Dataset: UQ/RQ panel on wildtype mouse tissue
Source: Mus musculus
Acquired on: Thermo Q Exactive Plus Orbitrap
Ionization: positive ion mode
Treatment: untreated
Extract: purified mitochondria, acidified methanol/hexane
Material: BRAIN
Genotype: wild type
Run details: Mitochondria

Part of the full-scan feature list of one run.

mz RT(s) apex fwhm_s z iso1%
898.485 625 3.5e4 1 - -
943.481 626 3.3e4 0 - -
884.532 626 7.0e4 9 - -
822.447 626 3.8e4 1 - -
818.556 626 5.1e4 1 - -
907.526 626 4.5e4 1 - -
734.842 626 4.1e4 3 - -
889.587 626 6.1e4 3 - -
830.569 626 4.2e4 1 - -
745.574 626 3.6e4 2 - -
637.518 626 7.1e4 13 - -
828.556 626 4.9e4 2 - -
878.576 626 6.2e4 1 - -
766.826 626 3.8e4 1 - -
928.609 626 6.4e4 1 - -
843.568 626 4.3e4 6 - -
655.566 626 4.0e4 7 - -
803.442 626 7.4e4 5 - -
830.451 626 5.8e4 1 - -
734.778 626 3.4e4 2 - -
892.471 626 5.9e4 12 - -
941.476 626 5.2e4 2 - -
889.570 626 4.7e4 2 - -
735.673 626 3.8e4 1 - -
928.582 627 6.5e4 6 - -
823.452 627 3.3e4 4 - -
828.459 627 6.2e4 11 - -
869.445 627 3.4e4 1 - -
766.248 627 3.3e4 5 - -
760.873 627 5.5e4 3 - -
820.595 627 5.3e4 2 - -
867.459 627 4.7e4 5 - -
745.566 627 3.7e4 3 - -
724.629 627 9.1e4 2 - -
907.523 627 5.6e4 1 - -
841.424 627 4.0e4 2 - -
822.607 627 3.8e4 3 - -
913.447 627 3.4e4 2 - -
889.572 627 4.7e4 2 - -
630.549 627 4.8e4 20 - -
822.454 627 4.3e4 2 - -
890.446 628 7.3e4 12 - -
843.436 628 3.8e4 4 - -
852.482 628 3.7e4 2 - -
878.556 628 4.7e4 1 - -
830.463 628 4.1e4 1 - -
896.462 628 3.4e4 2 - -
856.502 628 9.5e4 10 - -
814.686 628 1.4e5 2 - -
720.572 628 1.2e5 6 1 46
875.734 628 6.3e4 4 - -
833.241 628 3.2e4 3 - -
820.457 628 3.9e4 4 - -
801.541 628 5.4e4 8 - -
831.461 628 4.0e4 4 - -
824.438 629 6.6e4 1 - -
801.558 629 5.7e4 1 - -
820.609 629 6.0e4 2 - -
830.452 629 3.6e4 1 - -
774.836 629 4.9e4 1 - -
745.559 629 3.4e4 1 - -
749.811 629 3.4e4 1 - -
867.454 629 3.3e4 4 - -
803.451 629 5.6e4 2 - -
907.520 629 5.2e4 1 - -
852.499 630 3.4e4 1 - -
801.545 630 6.2e4 4 - -
831.455 630 3.6e4 1 - -
866.459 630 6.6e4 6 - -
879.572 630 4.0e4 1 - -
738.502 630 3.3e4 5 - -
870.446 630 3.6e4 3 - -
639.571 630 3.3e4 5 - -
813.539 630 1.4e5 1 - -
800.537 630 1.2e5 13 - -
828.552 630 6.1e4 3 - -
795.566 630 3.3e4 1 - -
805.584 630 1.0e5 7 - -
829.709 630 3.4e4 24 - -
820.452 631 3.2e4 2 - -
799.542 631 6.2e4 7 - -
816.555 631 5.1e4 8 - -
976.770 631 3.8e4 4 - -
819.576 631 3.6e4 1 - -
824.445 631 8.1e4 11 - -
760.872 631 5.4e4 1 - -
845.462 631 3.9e4 6 - -
794.570 631 1.2e5 28 - -
805.563 631 8.5e4 1 - -
820.599 631 6.5e4 1 - -
869.585 631 4.9e4 5 - -
833.242 631 4.1e4 21 - -
818.556 631 6.9e4 3 - -
848.461 631 5.5e4 3 - -
890.616 632 3.3e4 3 - -
821.605 632 3.6e4 1 - -
814.665 632 1.4e5 2 - -
908.524 632 4.7e4 12 - -
872.450 632 3.6e4 11 - -
814.686 632 1.4e5 3 - -
893.466 632 3.4e4 2 - -
854.579 632 3.1e4 3 - -
868.592 632 9.7e4 14 - -
802.451 632 6.9e4 1 - -
928.583 632 5.5e4 1 - -
886.564 632 1.0e5 18 - -
724.795 632 6.6e4 22 - -
637.522 632 5.1e4 2 - -
795.558 633 4.3e4 1 - -
759.577 633 8.7e4 1 - -
822.609 633 3.4e4 2 - -
890.463 633 5.9e4 3 - -
708.519 633 3.2e4 3 - -
864.449 633 3.4e4 2 - -
889.585 633 7.1e4 2 - -
841.578 633 6.3e4 4 - -
872.455 633 3.5e4 1 - -
734.842 633 4.2e4 1 - -
846.466 633 4.0e4 2 - -
843.438 633 3.5e4 6 1 85
897.481 633 3.2e4 2 - -
814.663 634 1.3e5 1 - -
624.501 634 5.9e4 1 - -
760.872 634 5.1e4 1 - -
867.458 634 3.3e4 1 - -
805.447 634 5.8e4 6 - -
911.554 634 5.7e4 12 - -
802.569 634 5.2e4 20 - -
638.522 634 3.7e4 1 - -
829.549 634 3.4e4 1 - -
825.461 634 4.4e4 20 - -
907.522 634 6.0e4 3 - -
866.474 634 5.3e4 2 - -
751.261 634 5.2e4 4 - -
821.607 634 4.0e4 2 - -
890.613 634 3.2e4 1 - -
814.508 634 7.8e4 2 - -
884.533 634 7.2e4 20 - -
928.608 635 6.1e4 2 - -
795.570 635 5.3e4 2 - -
805.586 635 9.6e4 7 - -
734.842 635 4.0e4 1 - -
708.535 635 3.3e4 2 - -
846.473 635 4.5e4 1 - -
797.570 635 1.3e5 1 - -
801.555 635 5.2e4 2 - -
912.571 635 3.2e4 2 - -
795.548 635 4.0e4 1 - -
829.560 635 3.2e4 1 - -
759.622 636 9.0e4 5 - -
751.825 636 6.1e4 19 - -
824.439 636 6.0e4 1 - -
845.465 636 4.1e4 2 - -
800.535 636 9.9e4 8 - -
869.583 636 6.1e4 13 - -
928.583 636 5.9e4 4 - -
886.726 636 3.2e4 7 - -
814.507 636 7.2e4 1 - -
819.587 636 5.6e4 1 - -
849.464 636 4.0e4 2 - -
687.198 636 3.6e4 24 - -
824.445 637 6.8e4 7 - -
842.565 637 4.3e4 1 - -
856.497 637 9.6e4 9 - -
889.584 637 6.6e4 5 - -
824.457 637 6.9e4 1 - -
928.606 637 5.7e4 2 - -
637.524 637 4.8e4 7 - -
675.515 637 9.6e4 22 - -
830.564 637 5.6e4 12 - -
866.483 637 4.8e4 3 - -
929.591 637 3.4e4 1 - -
750.260 637 1.1e5 19 1 51
821.607 637 3.4e4 3 - -
872.713 637 3.4e4 32 - -
925.497 637 3.2e4 1 - -
842.580 637 6.3e4 1 - -
750.904 637 4.4e4 13 - -
822.606 637 3.8e4 2 - -
801.541 638 5.0e4 7 - -
852.476 638 3.9e4 1 - -
750.317 638 8.7e4 16 - -
939.462 638 3.3e4 1 - -
818.579 638 1.1e5 1 - -
907.521 638 6.2e4 1 - -
854.568 638 3.7e4 1 - -
942.480 639 3.2e4 1 - -
799.542 639 7.6e4 18 - -
635.537 639 7.7e4 17 - -
750.824 639 1.3e5 24 - -
804.445 639 9.7e4 23 - -
759.579 639 9.3e4 1 - -
828.545 639 7.0e4 14 - -
761.213 639 4.0e4 54 - -
872.453 639 3.4e4 3 - -
818.559 639 1.0e5 2 - -
868.595 639 8.1e4 6 - -
820.593 639 6.9e4 8 - -
819.583 639 4.6e4 1 - -
907.524 639 5.4e4 1 - -
